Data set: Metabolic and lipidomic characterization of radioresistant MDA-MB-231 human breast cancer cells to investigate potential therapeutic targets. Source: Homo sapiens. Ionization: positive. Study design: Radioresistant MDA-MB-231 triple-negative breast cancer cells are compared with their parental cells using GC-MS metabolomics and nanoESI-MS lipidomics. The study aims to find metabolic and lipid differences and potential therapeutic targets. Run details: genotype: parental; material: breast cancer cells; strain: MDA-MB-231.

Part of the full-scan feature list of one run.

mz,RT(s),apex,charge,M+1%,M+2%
577.9,51,2.3e4,-,-,-
612.1,51,2.3e4,-,-,-
754.5,51,1.8e4,-,-,-
791.0,51,1.7e4,-,-,-
789.5,51,2.8e4,-,-,-
833.9,51,2.2e4,-,-,-
832.4,51,2.2e4,-,-,-
1043.9,51,1.9e4,-,-,-
684.0,51,1.6e4,-,-,-
814.6,51,2.4e4,-,-,-
985.4,51,1.9e4,-,-,-
763.7,51,1.9e4,-,-,-
750.5,51,1.7e4,-,-,-
759.7,51,3.0e4,-,-,-
706.5,51,2.6e4,-,-,-
816.2,51,2.6e4,-,-,-
768.5,51,2.5e4,-,-,-
783.6,51,2.2e4,-,-,-
809.4,51,2.1e4,-,-,-
622.5,51,2.0e4,-,-,-
590.9,51,1.9e4,-,-,-
590.6,51,1.8e4,-,-,-
624.5,51,1.7e4,-,-,-
1034.7,51,1.7e4,-,-,-
639.0,51,1.6e4,-,-,-
1043.2,51,1.6e4,-,-,-
770.7,51,1.6e4,-,-,-
783.6,52,2.6e4,-,-,-
593.2,52,2.6e4,-,-,-
704.4,52,2.2e4,-,-,-
812.4,52,2.2e4,-,-,-
777.3,52,1.8e4,-,-,-
608.6,52,2.9e4,-,-,-
758.2,52,2.7e4,-,-,-
594.2,52,2.6e4,-,-,-
792.4,52,2.6e4,-,-,-
585.2,52,2.1e4,-,-,-
607.0,52,1.9e4,-,-,-
480.7,52,1.6e4,-,-,-
720.8,52,3.0e4,-,-,-
816.8,52,2.9e4,-,-,-
576.6,52,2.2e4,-,-,-
614.8,52,2.1e4,-,-,-
735.6,52,1.6e4,-,-,-
831.5,52,1.6e4,-,-,-
613.1,52,2.4e4,-,-,-
810.4,52,2.4e4,-,-,-
595.8,52,2.3e4,-,-,-
815.2,52,2.3e4,-,-,-
1036.5,52,2.0e4,1,93,-
790.6,52,2.0e4,-,-,-
504.5,52,2.0e4,-,-,-
812.5,52,2.0e4,-,-,-
790.5,52,2.0e4,-,-,-
1168.2,52,1.9e4,-,-,-
609.7,52,3.1e4,-,-,-
775.2,52,2.3e4,-,-,-
847.4,52,1.9e4,-,-,-
766.6,52,1.7e4,-,-,-
633.1,52,1.6e4,-,-,-
797.6,52,1.6e4,-,-,-
721.4,52,2.1e4,1,54,-
794.6,52,1.9e4,-,-,-
1040.7,52,2.3e4,-,-,-
806.4,52,2.0e4,-,-,-
614.6,52,1.7e4,-,-,-
703.2,52,1.7e4,-,-,-
754.6,52,1.6e4,-,-,-
985.2,52,2.4e4,-,-,-
810.6,52,2.3e4,-,-,-
640.4,52,1.8e4,-,-,-
627.0,53,2.5e4,-,-,-
766.3,53,2.3e4,-,-,-
742.4,53,2.0e4,-,-,-
798.3,53,1.9e4,-,-,-
897.0,53,1.7e4,-,-,-
1038.8,53,1.6e4,-,-,-
641.9,53,1.6e4,-,-,-
608.4,53,2.7e4,-,-,-
759.5,53,2.7e4,-,-,-
1036.5,53,2.1e4,-,-,-
772.6,53,2.0e4,1,67,-
823.2,53,2.0e4,-,-,-
616.9,53,1.9e4,-,-,-
815.5,53,1.9e4,-,-,-
677.1,53,1.9e4,-,-,-
1044.5,53,1.8e4,-,-,-
769.5,53,1.7e4,-,-,-
789.2,53,3.1e4,-,-,-
730.6,53,2.4e4,-,-,-
809.5,53,2.0e4,-,-,-
623.6,53,2.0e4,-,-,-
793.3,53,1.9e4,-,-,-
623.3,53,1.9e4,-,-,-
776.2,53,1.8e4,-,-,-
1057.7,53,1.8e4,-,-,-
685.0,53,1.7e4,-,-,-
1100.8,53,1.7e4,-,-,-
815.9,53,2.5e4,-,-,-
822.6,53,2.4e4,-,-,-
579.6,53,1.9e4,-,-,-
783.7,53,1.8e4,-,-,-
842.7,53,1.7e4,-,-,-
616.1,53,1.7e4,-,-,-
586.3,53,1.6e4,-,-,-
1057.3,53,1.6e4,-,-,-
782.9,53,2.1e4,-,-,-
1073.5,53,1.8e4,-,-,-
1169.0,53,1.7e4,-,-,-
812.0,53,1.8e4,-,-,-
707.9,53,1.7e4,-,-,-
640.0,53,1.7e4,-,-,-
684.2,53,1.6e4,-,-,-
1034.6,53,1.6e4,-,-,-
746.6,53,2.9e4,1,75,-
768.5,53,2.1e4,-,-,-
833.7,53,2.0e4,-,-,-
564.2,53,1.9e4,-,-,-
785.8,53,3.0e4,-,-,-
780.3,53,2.0e4,1,60,-
1008.4,53,2.0e4,-,-,-
774.8,53,1.8e4,-,-,-
576.0,53,1.6e4,-,-,-
782.6,53,3.1e4,-,-,-
1009.5,53,2.7e4,-,-,-
825.3,53,2.0e4,-,-,-
533.3,53,2.0e4,-,-,-
744.5,53,1.9e4,-,-,-
624.4,53,1.7e4,-,-,-
644.8,53,1.6e4,-,-,-
894.8,53,1.6e4,-,-,-
595.5,54,2.3e4,-,-,-
825.8,54,1.7e4,-,-,-
1128.2,54,1.7e4,-,-,-
1168.2,54,1.7e4,1,93,-
795.7,54,2.7e4,-,-,-
1035.7,54,2.3e4,-,-,-
824.0,54,1.6e4,-,-,-
799.9,54,2.6e4,-,-,-
718.7,54,2.6e4,-,-,-
578.1,54,2.5e4,-,-,-
585.1,54,2.3e4,-,-,-
834.4,54,2.2e4,-,-,-
532.4,54,2.2e4,-,-,-
985.7,54,2.2e4,1,56,-
805.5,54,2.0e4,-,-,-
703.4,54,1.9e4,-,-,-
641.6,54,1.6e4,-,-,-
762.1,54,3.0e4,-,-,-
746.5,54,3.0e4,-,-,-
563.2,54,2.4e4,-,-,-
832.0,54,2.2e4,-,-,-
735.5,54,1.9e4,-,-,-
944.0,54,1.7e4,-,-,-
631.0,54,1.6e4,-,-,-
1072.4,54,1.6e4,-,-,-
1026.6,54,1.6e4,1,84,-
789.5,54,2.7e4,-,-,-
796.4,54,2.0e4,-,-,-
626.3,54,1.9e4,-,-,-
627.7,54,1.8e4,-,-,-
1033.8,54,1.7e4,-,-,-
1088.4,54,1.7e4,-,-,-
770.4,54,1.6e4,-,-,-
796.9,54,1.6e4,-,-,-
718.5,54,3.0e4,-,-,-
1035.3,54,2.6e4,-,-,-
641.1,54,2.2e4,-,-,-
1043.1,54,1.9e4,-,-,-
1168.5,54,1.8e4,-,-,-
579.6,54,1.7e4,-,-,-
775.3,54,2.2e4,-,-,-
1035.3,54,2.2e4,-,-,-
508.6,54,2.2e4,-,-,-
1037.3,54,1.7e4,1,85,-
733.1,54,1.7e4,-,-,-
628.1,54,1.6e4,-,-,-
960.4,55,2.1e4,-,-,-
895.7,55,2.0e4,-,-,-
794.4,55,2.0e4,-,-,-
598.9,55,1.9e4,1,59,-
986.0,55,1.9e4,-,-,-
896.2,55,1.8e4,1,83,-
813.4,55,1.8e4,-,-,-
1015.1,55,1.7e4,-,-,-
1059.2,55,1.6e4,-,-,-
594.4,55,2.8e4,-,-,-
782.6,55,2.6e4,-,-,-
986.3,55,2.2e4,-,-,-
808.3,55,2.1e4,-,-,-
1034.7,55,2.1e4,-,-,-
734.0,55,2.0e4,-,-,-
817.1,55,2.8e4,-,-,-
747.5,55,2.2e4,-,-,-
607.9,55,2.0e4,-,-,-
1069.9,55,1.9e4,-,-,-
624.7,55,1.8e4,-,-,-
1040.1,55,1.7e4,-,-,-
822.3,55,1.6e4,-,-,-
642.8,55,1.6e4,-,-,-
759.1,55,2.7e4,-,-,-
615.0,55,2.3e4,-,-,-
748.4,55,2.2e4,-,-,-
806.0,55,2.2e4,-,-,-
732.0,55,2.0e4,-,-,-
1169.5,55,2.0e4,1,63,-
577.9,55,2.0e4,-,-,-
825.4,55,1.6e4,-,-,-
610.7,55,3.2e4,-,-,-
785.3,55,2.7e4,-,-,-
706.6,55,2.5e4,-,-,-
774.7,55,2.5e4,-,-,-
585.3,55,1.8e4,-,-,-
836.3,55,1.7e4,-,-,-
791.3,55,1.6e4,-,-,-
768.4,55,2.4e4,-,-,-
748.4,55,2.3e4,1,53,-
798.6,55,2.1e4,-,-,-
504.5,55,1.7e4,-,-,-
806.2,55,1.6e4,1,81,-
1057.3,55,1.6e4,1,75,-
612.9,55,2.5e4,-,-,-
809.4,55,1.9e4,-,-,-
564.3,55,1.7e4,-,-,-
565.3,55,1.6e4,-,-,-
706.2,55,1.6e4,-,-,-
592.1,55,2.1e4,-,-,-
794.7,55,2.0e4,-,-,-
641.8,55,2.0e4,-,-,-
1041.3,55,1.9e4,1,85,-
756.5,55,1.9e4,-,-,-
1054.9,55,1.8e4,-,-,-
1044.0,55,1.6e4,-,-,-
718.2,55,1.6e4,-,-,-
704.5,56,2.1e4,-,-,-
1169.6,56,2.1e4,-,-,-
1036.1,56,1.8e4,1,98,-
831.1,56,1.6e4,-,-,-
1009.5,56,2.9e4,-,-,-
612.0,56,2.3e4,-,-,-
780.5,56,2.0e4,-,-,-
1034.2,56,1.7e4,-,-,-
806.6,56,1.7e4,1,78,-
685.1,56,1.6e4,-,-,-
668.2,56,1.6e4,-,-,-
1052.3,56,1.6e4,-,-,-
1056.7,56,2.6e4,-,-,-
706.5,56,2.6e4,-,-,-
817.7,56,2.3e4,-,-,-
641.1,56,2.2e4,-,-,-
815.7,56,2.0e4,-,-,-
944.2,56,1.8e4,1,73,-
615.9,56,1.7e4,-,-,-
822.9,56,1.6e4,-,-,-
784.6,56,3.2e4,-,-,-
895.9,56,2.4e4,-,-,-
1008.8,56,1.8e4,-,-,-
734.6,56,3.1e4,-,-,-
773.6,56,2.1e4,-,-,-
784.1,56,1.8e4,-,-,-
624.4,56,1.7e4,-,-,-
537.2,56,1.6e4,-,-,-
834.7,56,2.0e4,-,-,-
772.8,56,2.0e4,-,-,-
762.9,56,1.9e4,-,-,-
1026.3,56,1.6e4,-,-,-
799.8,56,2.7e4,-,-,-
816.5,56,2.4e4,-,-,-
590.6,56,2.1e4,-,-,-
576.3,56,2.1e4,-,-,-
607.0,56,2.0e4,-,-,-
813.6,56,1.6e4,-,-,-
820.2,56,2.9e4,-,-,-
720.1,56,2.9e4,-,-,-
817.9,56,2.7e4,-,-,-
576.7,56,2.6e4,-,-,-
810.6,56,2.2e4,-,-,-
895.2,56,1.9e4,-,-,-
632.9,56,1.6e4,-,-,-
821.1,57,2.8e4,-,-,-
625.2,57,2.4e4,-,-,-
832.8,57,2.2e4,-,-,-
782.9,57,2.1e4,-,-,-
811.5,57,2.0e4,-,-,-
806.6,57,1.9e4,-,-,-
641.3,57,1.8e4,-,-,-
1053.9,57,1.7e4,-,-,-
687.9,57,1.6e4,-,-,-
1033.2,57,1.6e4,-,-,-
785.6,57,2.9e4,-,-,-
832.3,57,2.0e4,-,-,-
680.1,57,1.9e4,-,-,-
1071.4,57,1.9e4,1,75,-
777.2,57,1.6e4,-,-,-
1130.2,57,1.6e4,-,-,-
758.1,57,2.7e4,-,-,-
1014.8,57,2.2e4,-,-,-
532.4,57,2.0e4,-,-,-
703.4,57,2.0e4,-,-,-
703.7,57,1.8e4,-,-,-
1034.4,57,1.8e4,-,-,-
1070.5,57,1.6e4,-,-,-
798.7,57,2.4e4,-,-,-
578.2,57,2.4e4,-,-,-
797.8,57,2.1e4,-,-,-
792.9,57,1.8e4,-,-,-
719.2,57,1.6e4,-,-,-
768.9,57,1.9e4,-,-,-
766.5,57,1.7e4,-,-,-
624.4,57,1.6e4,-,-,-
563.2,57,3.1e4,-,-,-
591.0,57,2.0e4,-,-,-
776.4,57,1.7e4,-,-,-
522.2,57,1.7e4,-,-,-
575.9,57,1.6e4,-,-,-
790.7,57,2.9e4,1,49,-
784.2,57,2.2e4,-,-,-
504.7,57,2.0e4,-,-,-
824.2,57,1.8e4,-,-,-
731.9,57,1.6e4,-,-,-
759.8,57,2.9e4,-,-,-
599.0,57,1.8e4,-,-,-
826.2,57,1.6e4,-,-,-
748.4,58,2.1e4,-,-,-
823.9,58,2.0e4,-,-,-
752.4,58,1.6e4,-,-,-
842.8,58,1.6e4,-,-,-
782.6,58,3.1e4,-,-,-
810.7,58,2.1e4,-,-,-
809.4,58,1.8e4,-,-,-
1016.0,58,1.6e4,-,-,-
625.1,58,2.3e4,-,-,-
1055.7,58,2.2e4,-,-,-
615.1,58,2.1e4,-,-,-
791.6,58,1.7e4,-,-,-
840.8,58,1.6e4,-,-,-
594.5,58,3.0e4,-,-,-
762.2,58,2.3e4,-,-,-
748.1,58,2.2e4,-,-,-
834.2,58,2.1e4,-,-,-
806.4,58,2.0e4,-,-,-
826.6,58,1.7e4,-,-,-
827.4,58,1.7e4,-,-,-
577.5,58,1.7e4,-,-,-
1069.3,58,1.7e4,-,-,-
769.5,58,1.6e4,-,-,-
642.9,58,1.6e4,-,-,-
829.4,58,1.8e4,-,-,-
617.2,58,1.6e4,-,-,-
812.7,58,1.6e4,-,-,-
707.4,58,1.6e4,-,-,-
810.5,58,2.5e4,1,67,-
576.6,58,2.4e4,-,-,-
774.6,58,2.3e4,-,-,-
609.4,58,2.1e4,-,-,-
522.9,58,2.0e4,-,-,-
813.2,58,1.6e4,-,-,-
596.6,58,1.6e4,-,-,-
720.8,58,2.9e4,-,-,-
612.5,58,1.8e4,-,-,-
944.2,58,2.7e4,-,-,-
747.6,58,2.4e4,1,64,-
792.6,58,2.0e4,1,68,-
985.3,58,1.9e4,-,-,-
677.4,58,1.7e4,-,-,-
655.0,58,1.6e4,-,-,-
824.0,59,1.7e4,-,-,-
837.9,59,1.6e4,-,-,-
815.1,59,2.5e4,-,-,-
833.0,59,2.4e4,-,-,-
799.0,59,2.3e4,-,-,-
703.4,59,1.8e4,-,-,-
1034.3,59,1.7e4,-,-,-
576.3,59,1.6e4,-,-,-
607.0,59,2.1e4,-,-,-
627.1,59,2.1e4,-,-,-
824.9,59,2.0e4,-,-,-
825.4,59,1.8e4,-,-,-
563.4,59,2.4e4,-,-,-
592.4,59,2.4e4,-,-,-
744.4,59,1.8e4,-,-,-
685.1,59,1.7e4,-,-,-
627.7,59,1.6e4,-,-,-
774.0,59,1.6e4,-,-,-
797.3,59,1.6e4,-,-,-
624.1,59,1.6e4,-,-,-
733.5,59,3.2e4,-,-,-
1057.4,59,2.2e4,-,-,-
577.3,59,2.0e4,-,-,-
894.8,59,1.6e4,-,-,-
895.5,59,2.2e4,-,-,-
532.5,59,2.0e4,-,-,-
776.8,59,1.8e4,-,-,-
537.2,59,1.7e4,-,-,-
762.5,59,3.0e4,-,-,-
1009.4,59,2.8e4,-,-,-
1041.4,59,2.0e4,-,-,-
769.5,59,1.9e4,-,-,-
639.3,59,1.8e4,-,-,-
1044.1,59,1.7e4,1,81,-
